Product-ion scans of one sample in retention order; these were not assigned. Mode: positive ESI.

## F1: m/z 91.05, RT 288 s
89.0025:71; 88.0049:100;
86.9420:8; 79.0184:75

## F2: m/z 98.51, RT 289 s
90.9482:8; 87.0046:100;
86.0041:10; 81.0705:22;
77.9993:17

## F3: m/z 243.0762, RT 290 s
243.0762:27; 201.0657:4;
199.0866:11; 197.0708:4;
188.0707:31; 186.0549:24;
172.0756:100; 157.0758:5;
144.0444:45; 130.0652:63;
128.0497:19; 100.0397:5

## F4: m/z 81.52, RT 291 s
79.0548:54; 79.0185:100

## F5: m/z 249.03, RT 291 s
237.9040:5; 215.9770:24;
186.0548:8; 176.9681:5;
176.1202:4; 161.0960:83;
151.0019:4; 150.0676:9;
144.0445:100; 142.0320:24;
118.1345:4; 114.0374:44;
107.9041:3; 87.0273:7

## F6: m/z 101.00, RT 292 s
101.0033:15; 89.0025:7;
87.0020:21; 83.0496:100;
82.0117:14

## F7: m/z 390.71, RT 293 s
186.0552:4; 167.0339:6;
160.0426:17; 149.0234:100;
144.0444:18; 122.0967:33;
114.0375:4; 84.0813:4

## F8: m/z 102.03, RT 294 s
88.0238:30; 79.0185:100

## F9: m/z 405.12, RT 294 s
405.1168:100; 388.0920:4;
387.1050:5; 364.1650:27;
361.1273:2; 344.1004:52;
244.0784:2; 162.0391:3;
122.0966:25

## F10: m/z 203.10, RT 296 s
195.0504:57; 189.0461:5;
185.1330:5; 182.0953:5;
170.0760:4; 161.0959:3;
161.0709:100; 147.1173:4;
144.0443:12

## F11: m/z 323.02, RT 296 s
323.0159:12; 305.0057:41;
277.0106:100; 267.0257:4;
231.0494:3; 229.0529:4

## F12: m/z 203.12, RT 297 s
195.0503:36; 182.0946:5;
161.0709:100

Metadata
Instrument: Q Exactive
Method: Q Exactive
Material: mixture of 137 standard compounds
Run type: standard
Dose: 1 uM
Study: 137 Standarts QE No Background
Accession: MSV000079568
